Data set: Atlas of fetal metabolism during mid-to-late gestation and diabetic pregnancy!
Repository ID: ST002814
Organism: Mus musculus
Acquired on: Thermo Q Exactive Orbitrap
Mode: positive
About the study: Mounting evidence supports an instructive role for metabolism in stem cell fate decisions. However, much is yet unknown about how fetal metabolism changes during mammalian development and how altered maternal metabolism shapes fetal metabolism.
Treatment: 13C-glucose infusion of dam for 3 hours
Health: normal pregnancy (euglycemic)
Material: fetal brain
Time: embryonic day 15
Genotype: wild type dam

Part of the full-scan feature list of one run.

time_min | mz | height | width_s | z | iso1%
17.96 | 358.879 | 2.3e4 | 27 | - | -
17.96 | 398.872 | 2.0e4 | 24 | - | -
17.96 | 464.843 | 1.8e4 | 24 | - | -
17.96 | 374.856 | 1.6e4 | 20 | - | -
17.96 | 414.848 | 1.3e4 | 24 | - | -
17.96 | 402.015 | 1.1e4 | 21 | - | -
17.96 | 530.814 | 1.1e4 | 14 | - | -
17.96 | 266.896 | 8.8e3 | 24 | - | -
17.96 | 546.792 | 7.7e3 | 20 | - | -
17.96 | 168.043 | 6.0e3 | 173 | - | -
18.02 | 484.894 | 4.3e4 | 41 | - | -
18.02 | 312.906 | 2.3e4 | 31 | - | -
18.02 | 378.878 | 1.9e4 | 31 | - | -
18.02 | 356.896 | 1.8e4 | 34 | - | -
18.02 | 286.927 | 1.2e4 | 31 | - | -
18.02 | 570.807 | 9.2e3 | 31 | - | -
18.02 | 506.850 | 8.3e3 | 41 | - | -
18.02 | 212.138 | 7.2e3 | 38 | - | -
18.02 | 147.168 | 4.9e3 | 138 | - | -
18.08 | 158.165 | 2.0e5 | 65 | 1 | 8
18.08 | 444.850 | 1.3e4 | 27 | - | -
18.08 | 440.876 | 8.5e3 | 62 | - | -
18.08 | 153.127 | 5.1e3 | 100 | - | -
18.08 | 294.922 | 4.8e3 | 20 | - | -
18.08 | 612.811 | 4.7e3 | 20 | - | -
18.08 | 84.045 | 4.7e3 | 152 | - | -
18.13 | 216.066 | 1.6e4 | 48 | - | -
18.13 | 118.006 | 7.6e3 | 58 | - | -
18.13 | 604.807 | 6.4e3 | 21 | - | -
18.13 | 484.842 | 6.1e3 | 20 | - | -
18.13 | 562.815 | 5.8e3 | 17 | - | -
18.19 | 424.863 | 7.4e4 | 31 | - | -
18.19 | 446.845 | 6.0e4 | 31 | - | -
18.19 | 663.846 | 4.7e4 | 24 | - | -
18.19 | 676.809 | 3.9e4 | 27 | - | -
18.19 | 508.845 | 3.1e4 | 31 | - | -
18.19 | 601.846 | 3.0e4 | 24 | - | -
18.19 | 552.809 | 2.6e4 | 31 | - | -
18.19 | 873.802 | 2.1e4 | 24 | - | -
18.19 | 831.810 | 2.0e4 | 24 | - | -
18.19 | 612.836 | 1.6e4 | 21 | - | -
18.19 | 928.756 | 1.3e4 | 21 | - | -
18.19 | 801.311 | 1.1e4 | 17 | 2 | 115
18.19 | 405.198 | 1.0e4 | 315 | - | -
18.19 | 528.855 | 1.0e4 | 17 | - | -
18.19 | 707.809 | 9.9e3 | 17 | - | -
18.19 | 885.294 | 9.4e3 | 17 | 2 | 120
18.19 | 168.937 | 8.6e3 | 21 | - | -
18.19 | 720.772 | 8.1e3 | 24 | - | -
18.19 | 875.774 | 7.7e3 | 14 | - | -
18.19 | 969.277 | 7.6e3 | 14 | 2 | 100
18.19 | 790.320 | 6.8e3 | 14 | - | -
18.19 | 421.321 | 5.1e3 | 218 | - | -
18.19 | 79.647 | 4.8e3 | 14 | - | -
18.24 | 526.882 | 1.6e5 | 31 | 1 | 8
18.24 | 340.881 | 1.4e5 | 34 | - | -
18.24 | 632.846 | 1.2e5 | 27 | 1 | 10
18.24 | 716.828 | 1.2e5 | 27 | 1 | 12
18.24 | 402.881 | 1.1e5 | 34 | 1 | 6
18.24 | 548.864 | 1.0e5 | 31 | 1 | 8
18.24 | 800.810 | 1.0e5 | 24 | 1 | 13
18.24 | 486.863 | 9.6e4 | 31 | 1 | 7
18.24 | 464.881 | 7.9e4 | 31 | 1 | 6
18.24 | 884.792 | 7.6e4 | 24 | 1 | 15
18.24 | 380.873 | 7.3e4 | 31 | - | -
18.24 | 570.845 | 6.8e4 | 31 | 1 | 8
18.24 | 610.864 | 6.4e4 | 31 | 1 | 10
18.24 | 654.827 | 5.8e4 | 27 | 1 | 9
18.24 | 694.846 | 5.8e4 | 31 | - | -
18.24 | 674.837 | 5.7e4 | 24 | - | -
18.24 | 758.819 | 5.0e4 | 24 | - | -
18.24 | 705.837 | 4.6e4 | 24 | 1 | 15
18.24 | 621.855 | 4.2e4 | 24 | - | -
18.24 | 842.801 | 4.2e4 | 24 | 1 | 13
18.24 | 738.809 | 4.1e4 | 24 | - | -
18.24 | 968.775 | 4.0e4 | 24 | 1 | 19
18.24 | 747.828 | 3.8e4 | 24 | - | -
18.24 | 778.828 | 3.7e4 | 31 | - | -
18.24 | 727.819 | 3.7e4 | 24 | - | -
18.24 | 590.855 | 3.6e4 | 24 | - | -
18.24 | 822.792 | 3.5e4 | 24 | - | -
18.24 | 128.914 | 3.5e4 | 21 | - | -
18.24 | 769.810 | 3.4e4 | 24 | - | -
18.24 | 685.827 | 3.4e4 | 24 | - | -
18.24 | 926.783 | 3.3e4 | 24 | - | -
18.24 | 105.043 | 3.3e4 | 27 | - | -
18.24 | 592.827 | 3.3e4 | 31 | - | -
18.24 | 853.792 | 3.3e4 | 24 | - | -
18.24 | 643.837 | 3.0e4 | 24 | - | -
18.24 | 937.774 | 3.0e4 | 17 | - | -
18.24 | 789.819 | 2.9e4 | 24 | - | -
18.24 | 906.774 | 2.8e4 | 24 | - | -
18.24 | 614.810 | 2.8e4 | 28 | - | -
18.24 | 811.801 | 2.7e4 | 24 | - | -
18.24 | 698.792 | 2.5e4 | 31 | - | -
18.24 | 895.783 | 2.3e4 | 24 | - | -
18.24 | 579.864 | 2.2e4 | 27 | - | -
18.24 | 696.819 | 2.1e4 | 21 | - | -
18.24 | 862.811 | 1.9e4 | 24 | - | -
18.24 | 530.829 | 1.8e4 | 28 | - | -
18.24 | 979.765 | 1.8e4 | 17 | - | -
18.24 | 780.800 | 1.8e4 | 24 | - | -
18.24 | 864.781 | 1.8e4 | 21 | - | -
18.24 | 212.033 | 1.7e4 | 76 | - | -
18.24 | 990.757 | 1.7e4 | 24 | - | -
18.24 | 559.855 | 1.7e4 | 24 | - | -
18.24 | 946.794 | 1.6e4 | 24 | - | -
18.24 | 915.793 | 1.6e4 | 17 | - | -
18.24 | 168.887 | 1.5e4 | 17 | - | -
18.24 | 760.791 | 1.5e4 | 27 | - | -
18.24 | 636.793 | 1.4e4 | 28 | - | -
18.24 | 927.285 | 1.3e4 | 17 | - | -
18.24 | 782.774 | 1.2e4 | 28 | - | -
18.24 | 948.763 | 1.2e4 | 17 | - | -
18.24 | 791.791 | 1.1e4 | 17 | - | -
18.24 | 517.864 | 1.1e4 | 21 | - | -
18.24 | 759.320 | 1.1e4 | 21 | - | -
18.24 | 717.329 | 1.1e4 | 17 | 2 | 133
18.24 | 833.783 | 1.1e4 | 14 | - | -
18.24 | 675.339 | 1.1e4 | 17 | - | -
18.24 | 957.786 | 1.1e4 | 17 | - | -
18.24 | 843.303 | 1.0e4 | 17 | 2 | 54
18.24 | 706.339 | 9.9e3 | 17 | 2 | 69
18.24 | 664.347 | 8.7e3 | 21 | - | -
18.24 | 581.837 | 8.0e3 | 17 | - | -
18.24 | 748.330 | 7.2e3 | 14 | - | -
18.24 | 623.827 | 7.0e3 | 21 | - | -
18.24 | 854.293 | 6.9e3 | 17 | - | -
18.30 | 274.935 | 2.3e5 | 24 | 1 | 4
18.30 | 380.899 | 2.0e5 | 34 | 1 | 5
18.30 | 358.917 | 1.4e5 | 31 | - | -
18.30 | 212.935 | 9.3e4 | 21 | - | -
18.30 | 252.928 | 7.8e4 | 28 | - | -
18.30 | 140.971 | 6.6e4 | 62 | - | -
18.30 | 442.900 | 4.6e4 | 31 | - | -
18.30 | 142.005 | 4.2e4 | 45 | - | -
18.30 | 208.938 | 3.1e4 | 38 | - | -
18.30 | 228.950 | 2.6e4 | 52 | - | -
18.30 | 147.998 | 2.4e4 | 24 | - | -
18.30 | 486.837 | 2.1e4 | 31 | - | -
18.30 | 184.961 | 1.9e4 | 62 | - | -
18.30 | 143.985 | 1.6e4 | 34 | - | -
18.30 | 257.099 | 1.5e4 | 34 | - | -
18.30 | 633.347 | 1.1e4 | 14 | 2 | 109
18.30 | 104.008 | 8.7e3 | 14 | - | -
18.30 | 165.012 | 7.8e3 | 27 | - | -
18.30 | 804.756 | 7.3e3 | 21 | - | -
18.30 | 591.356 | 6.0e3 | 17 | - | -
18.36 | 128.938 | 2.6e4 | 18 | - | -
18.36 | 724.814 | 2.2e4 | 14 | - | -
18.36 | 682.823 | 2.0e4 | 14 | - | -
18.36 | 808.797 | 1.9e4 | 14 | - | -
18.36 | 128.915 | 1.8e4 | 27 | - | -
18.36 | 766.805 | 1.7e4 | 17 | - | -
18.36 | 713.824 | 1.6e4 | 17 | - | -
18.36 | 640.832 | 1.5e4 | 17 | - | -
18.36 | 598.842 | 1.3e4 | 14 | - | -
18.36 | 777.795 | 1.1e4 | 24 | - | -
18.36 | 128.947 | 1.1e4 | 31 | - | -
18.36 | 168.922 | 1.1e4 | 31 | - | -
18.36 | 693.813 | 1.0e4 | 28 | - | -
18.36 | 934.770 | 1.0e4 | 17 | - | -
18.36 | 128.934 | 1.0e4 | 14 | - | -
18.36 | 819.788 | 8.9e3 | 17 | - | -
18.36 | 131.107 | 6.8e3 | 312 | - | -
18.42 | 816.784 | 2.4e4 | 14 | - | -
18.42 | 670.801 | 1.9e4 | 14 | - | -
18.42 | 651.824 | 8.6e3 | 24 | - | -
18.48 | 250.891 | 1.7e5 | 17 | - | -
18.48 | 312.891 | 1.0e5 | 17 | - | -
18.48 | 290.883 | 7.9e4 | 17 | - | -
18.48 | 334.873 | 7.5e4 | 17 | - | -
18.48 | 542.856 | 5.9e4 | 14 | - | -
18.48 | 396.873 | 5.3e4 | 14 | - | -
18.48 | 356.855 | 4.2e4 | 14 | - | -
18.48 | 648.819 | 3.2e4 | 14 | - | -
18.48 | 564.837 | 3.0e4 | 14 | - | -
18.48 | 374.891 | 2.9e4 | 17 | - | -
18.48 | 732.801 | 2.9e4 | 14 | - | -
18.48 | 418.855 | 2.8e4 | 14 | - | -
18.48 | 502.837 | 2.5e4 | 14 | - | -
18.48 | 212.015 | 2.5e4 | 51 | - | -
18.48 | 396.847 | 2.5e4 | 17 | - | -
18.48 | 480.855 | 2.1e4 | 14 | - | -
18.48 | 626.837 | 2.0e4 | 10 | - | -
18.48 | 268.901 | 1.9e4 | 17 | - | -
18.48 | 710.819 | 1.8e4 | 14 | - | -
18.48 | 462.819 | 1.7e4 | 14 | - | -
18.48 | 458.873 | 1.4e4 | 14 | - | -
18.53 | 350.847 | 5.1e4 | 17 | - | -
18.53 | 290.909 | 4.3e4 | 20 | - | -
18.53 | 228.909 | 4.0e4 | 20 | - | -
18.53 | 558.830 | 4.0e4 | 14 | - | -
18.53 | 412.847 | 3.5e4 | 17 | - | -
18.53 | 186.918 | 3.4e4 | 20 | - | -
18.53 | 144.973 | 2.3e4 | 27 | - | -
18.53 | 372.829 | 2.3e4 | 14 | - | -
18.53 | 84.912 | 1.7e4 | 27 | - | -
18.53 | 144.908 | 1.5e4 | 24 | - | -
18.53 | 224.912 | 1.5e4 | 17 | - | -
18.53 | 144.922 | 1.1e4 | 13 | - | -
18.53 | 112.980 | 9.6e3 | 14 | - | -
18.53 | 144.932 | 8.7e3 | 17 | - | -
18.53 | 86.909 | 7.2e3 | 20 | - | -
18.59 | 266.865 | 1.5e5 | 17 | - | -
18.59 | 328.865 | 8.7e4 | 17 | - | -
18.59 | 306.857 | 4.7e4 | 17 | - | -
18.59 | 574.803 | 3.7e4 | 13 | - | -
18.59 | 156.945 | 2.5e4 | 34 | - | -
18.59 | 268.863 | 2.2e4 | 17 | - | -
18.59 | 390.865 | 2.1e4 | 13 | - | -
18.59 | 388.802 | 1.6e4 | 13 | - | -
18.59 | 272.032 | 1.6e4 | 44 | - | -
18.59 | 222.917 | 1.1e4 | 17 | - | -
18.59 | 136.946 | 9.2e3 | 13 | - | -
18.65 | 202.892 | 5.8e4 | 34 | - | -
18.65 | 306.883 | 5.8e4 | 30 | - | -
18.65 | 80.954 | 4.8e4 | 37 | - | -
18.65 | 590.777 | 4.4e4 | 17 | - | -
18.65 | 366.821 | 4.4e4 | 13 | - | -
18.65 | 428.821 | 3.7e4 | 17 | - | -
18.65 | 322.831 | 3.6e4 | 27 | - | -
18.65 | 628.732 | 3.2e4 | 17 | - | -
18.65 | 406.839 | 2.9e4 | 30 | - | -
18.65 | 346.837 | 2.0e4 | 30 | - | -
18.65 | 490.821 | 1.9e4 | 13 | - | -
18.65 | 284.875 | 1.2e4 | 20 | - | -
18.65 | 244.924 | 8.8e3 | 13 | - | -
18.65 | 308.881 | 8.6e3 | 27 | - | -
18.65 | 228.006 | 7.7e3 | 24 | - | -
18.70 | 344.839 | 9.0e4 | 30 | - | -
18.70 | 244.883 | 5.2e4 | 30 | - | -
18.70 | 382.795 | 4.6e4 | 30 | - | -
18.70 | 284.837 | 3.8e4 | 30 | - | -
18.70 | 506.795 | 3.3e4 | 27 | - | -
18.70 | 160.954 | 3.0e4 | 34 | - | -
18.70 | 728.688 | 2.1e4 | 17 | - | -
18.70 | 124.944 | 1.4e4 | 37 | - | -
18.70 | 384.793 | 1.3e4 | 30 | - | -
18.70 | 482.751 | 1.3e4 | 30 | - | -
18.70 | 690.733 | 1.2e4 | 23 | - | -
18.70 | 404.777 | 1.1e4 | 34 | - | -
18.70 | 546.749 | 1.1e4 | 30 | - | -
18.70 | 217.179 | 9.2e3 | 221 | - | -
18.70 | 866.598 | 7.3e3 | 38 | - | -
18.76 | 282.839 | 1.7e5 | 34 | - | -
18.76 | 122.945 | 1.7e5 | 37 | - | -
18.76 | 606.751 | 5.8e4 | 30 | - | -
18.76 | 444.795 | 5.4e4 | 30 | - | -
18.76 | 644.707 | 4.2e4 | 37 | 1 | 23
18.76 | 544.751 | 3.1e4 | 27 | - | -
18.76 | 744.662 | 2.8e4 | 34 | - | -
18.76 | 608.749 | 1.9e4 | 34 | - | -
18.76 | 806.662 | 1.4e4 | 34 | - | -
18.76 | 634.715 | 1.4e4 | 27 | - | -
18.76 | 828.644 | 1.3e4 | 24 | - | -
18.76 | 508.793 | 1.2e4 | 20 | - | -
18.76 | 683.693 | 1.1e4 | 38 | - | -
18.76 | 582.707 | 9.7e3 | 52 | - | -
18.76 | 845.618 | 9.0e3 | 20 | - | -
18.76 | 753.648 | 8.3e3 | 34 | - | -
18.76 | 342.169 | 6.9e3 | 392 | - | -
18.81 | 218.865 | 1.4e5 | 27 | - | -
18.81 | 79.990 | 1.0e5 | 27 | - | -
18.81 | 243.980 | 1.0e5 | 34 | - | -
18.81 | 422.813 | 9.3e4 | 27 | - | -
18.81 | 522.769 | 8.2e4 | 27 | - | -
18.81 | 277.094 | 7.5e4 | 79 | - | -
18.81 | 176.899 | 5.2e4 | 24 | - | -
18.81 | 94.939 | 3.3e4 | 27 | - | -
18.81 | 94.919 | 2.9e4 | 17 | - | -
18.81 | 153.957 | 2.7e4 | 93 | - | -
18.81 | 222.901 | 2.5e4 | 27 | - | -
18.81 | 421.172 | 2.3e4 | 48 | - | -
18.81 | 164.897 | 2.2e4 | 30 | - | -
18.81 | 176.865 | 1.9e4 | 27 | - | -
18.81 | 356.777 | 1.8e4 | 20 | - | -
18.81 | 724.679 | 1.7e4 | 27 | 1 | 54
18.81 | 944.575 | 1.7e4 | 27 | - | -
18.81 | 782.617 | 1.6e4 | 38 | - | -
18.81 | 598.680 | 1.5e4 | 27 | - | -
18.81 | 420.751 | 1.5e4 | 55 | - | -
18.81 | 824.636 | 1.4e4 | 34 | - | -
18.81 | 792.635 | 1.4e4 | 27 | - | -
18.81 | 176.907 | 1.3e4 | 20 | - | -
18.81 | 318.783 | 1.3e4 | 20 | - | -
18.81 | 178.898 | 1.3e4 | 17 | - | -
18.81 | 962.547 | 1.3e4 | 31 | - | -
18.81 | 340.803 | 1.2e4 | 30 | - | -
18.81 | 81.988 | 1.2e4 | 24 | - | -
18.81 | 180.877 | 1.1e4 | 20 | - | -
18.81 | 626.724 | 1.1e4 | 38 | - | -
18.81 | 176.862 | 1.1e4 | 20 | - | -
18.81 | 302.809 | 1.0e4 | 20 | - | -
18.81 | 250.094 | 1.0e4 | 38 | - | -
18.81 | 653.692 | 9.5e3 | 38 | - | -
18.81 | 826.637 | 9.5e3 | 24 | - | -
18.81 | 766.642 | 9.2e3 | 17 | - | -
18.81 | 138.937 | 9.1e3 | 17 | - | -
18.81 | 808.661 | 9.0e3 | 34 | - | -
18.81 | 133.979 | 7.6e3 | 68 | - | -
18.81 | 664.679 | 6.9e3 | 31 | - | -
18.87 | 360.813 | 2.3e5 | 27 | 1 | 3
18.87 | 322.857 | 2.2e5 | 27 | 1 | 4
18.87 | 438.787 | 1.6e5 | 24 | - | -
18.87 | 180.871 | 1.3e5 | 24 | - | -
18.87 | 288.006 | 1.1e5 | 44 | 1 | 8
18.87 | 234.839 | 1.1e5 | 24 | - | -
18.87 | 476.743 | 1.0e5 | 27 | - | -
18.87 | 460.769 | 1.0e5 | 27 | - | -
18.87 | 622.725 | 1.0e5 | 34 | 1 | 9
18.87 | 316.785 | 8.4e4 | 24 | - | -
18.87 | 538.743 | 7.7e4 | 27 | - | -
18.87 | 398.769 | 6.1e4 | 30 | - | -
18.87 | 440.785 | 5.7e4 | 24 | - | -
18.87 | 660.681 | 5.4e4 | 41 | 1 | 27
18.87 | 240.873 | 5.3e4 | 24 | - | -
18.87 | 354.779 | 5.0e4 | 27 | - | -
18.87 | 478.741 | 4.8e4 | 27 | - | -
18.87 | 414.743 | 4.5e4 | 24 | - | -
18.87 | 160.847 | 4.3e4 | 27 | - | -
18.87 | 540.741 | 4.2e4 | 24 | - | -
18.87 | 172.919 | 4.1e4 | 72 | - | -
18.87 | 462.767 | 3.9e4 | 24 | - | -
18.87 | 760.637 | 3.7e4 | 34 | 1 | 31
18.87 | 722.680 | 3.4e4 | 34 | - | -
18.87 | 560.725 | 3.4e4 | 58 | - | -
18.87 | 524.767 | 3.0e4 | 27 | - | -
18.87 | 194.877 | 3.0e4 | 82 | - | -
18.87 | 160.925 | 3.0e4 | 20 | - | -
18.87 | 676.655 | 2.9e4 | 34 | - | -
18.87 | 160.894 | 2.8e4 | 30 | - | -
18.87 | 254.864 | 2.7e4 | 72 | - | -
18.87 | 370.753 | 2.6e4 | 24 | - | -
18.87 | 424.811 | 2.5e4 | 27 | - | -
18.87 | 822.637 | 2.4e4 | 34 | - | -
18.87 | 400.767 | 2.4e4 | 24 | - | -
18.87 | 98.926 | 2.3e4 | 27 | - | -
18.87 | 706.707 | 2.2e4 | 27 | - | -
18.87 | 160.907 | 2.2e4 | 24 | - | -
18.87 | 280.827 | 2.0e4 | 20 | - | -
18.87 | 562.723 | 2.0e4 | 34 | - | -
18.87 | 198.898 | 1.8e4 | 27 | - | -
18.87 | 740.653 | 1.8e4 | 52 | 1 | 57
18.87 | 776.610 | 1.7e4 | 52 | - | -
18.87 | 178.810 | 1.6e4 | 17 | - | -
18.87 | 273.073 | 1.6e4 | 41 | - | -
18.87 | 380.783 | 1.6e4 | 24 | - | -
18.87 | 446.793 | 1.6e4 | 30 | - | -
18.87 | 143.926 | 1.5e4 | 24 | - | -
18.87 | 89.069 | 1.5e4 | 30 | - | -
18.87 | 578.696 | 1.5e4 | 55 | - | -
18.87 | 946.571 | 1.4e4 | 27 | - | -
18.87 | 650.689 | 1.4e4 | 31 | - | -
18.87 | 245.978 | 1.3e4 | 38 | - | -
18.87 | 240.886 | 1.3e4 | 34 | - | -
18.87 | 160.910 | 1.3e4 | 23 | - | -
18.87 | 691.680 | 1.3e4 | 34 | - | -
18.87 | 372.751 | 1.2e4 | 20 | - | -
18.87 | 342.827 | 1.2e4 | 20 | - | -
18.87 | 733.670 | 1.2e4 | 34 | - | -
18.87 | 702.670 | 1.2e4 | 34 | 1 | 72
18.87 | 669.666 | 1.2e4 | 27 | - | -
18.87 | 112.931 | 1.1e4 | 93 | - | -
18.87 | 436.723 | 1.1e4 | 31 | - | -
18.87 | 178.865 | 1.1e4 | 17 | - | -
18.87 | 846.616 | 1.1e4 | 34 | - | -
18.87 | 351.098 | 1.0e4 | 27 | - | -
18.87 | 228.885 | 1.0e4 | 31 | - | -
18.87 | 236.837 | 9.8e3 | 17 | - | -
18.87 | 610.702 | 9.8e3 | 44 | - | -
18.87 | 898.547 | 9.3e3 | 38 | - | -
18.87 | 878.565 | 9.1e3 | 48 | - | -
18.87 | 220.863 | 9.0e3 | 17 | - | -
18.87 | 718.644 | 8.7e3 | 24 | - | -
18.87 | 78.937 | 8.6e3 | 23 | - | -
18.87 | 694.683 | 8.5e3 | 34 | - | -
18.87 | 882.572 | 8.3e3 | 41 | - | -
18.87 | 212.851 | 8.3e3 | 17 | - | -
18.87 | 682.661 | 8.0e3 | 58 | - | -
18.87 | 783.649 | 8.0e3 | 34 | - | -
18.87 | 351.130 | 7.8e3 | 93 | - | -
18.92 | 638.699 | 8.0e4 | 31 | - | -
18.92 | 198.922 | 6.5e4 | 62 | - | -
18.92 | 176.849 | 6.3e4 | 24 | - | -
18.92 | 176.902 | 5.5e4 | 20 | - | -
18.92 | 232.040 | 4.8e4 | 68 | - | -
18.92 | 640.697 | 4.5e4 | 27 | 1 | 34
18.92 | 94.920 | 4.1e4 | 27 | - | -
18.92 | 94.954 | 3.4e4 | 37 | - | -
18.92 | 160.878 | 3.3e4 | 30 | - | -
18.92 | 738.654 | 3.1e4 | 27 | - | -
18.92 | 94.942 | 2.8e4 | 17 | - | -
18.92 | 576.699 | 2.7e4 | 27 | - | -
18.92 | 94.933 | 2.1e4 | 17 | - | -
18.92 | 844.619 | 2.0e4 | 30 | - | -
18.92 | 176.859 | 2.0e4 | 20 | - | -
18.92 | 176.892 | 1.9e4 | 17 | - | -
18.92 | 678.653 | 1.8e4 | 52 | - | -
18.92 | 416.741 | 1.8e4 | 27 | - | -
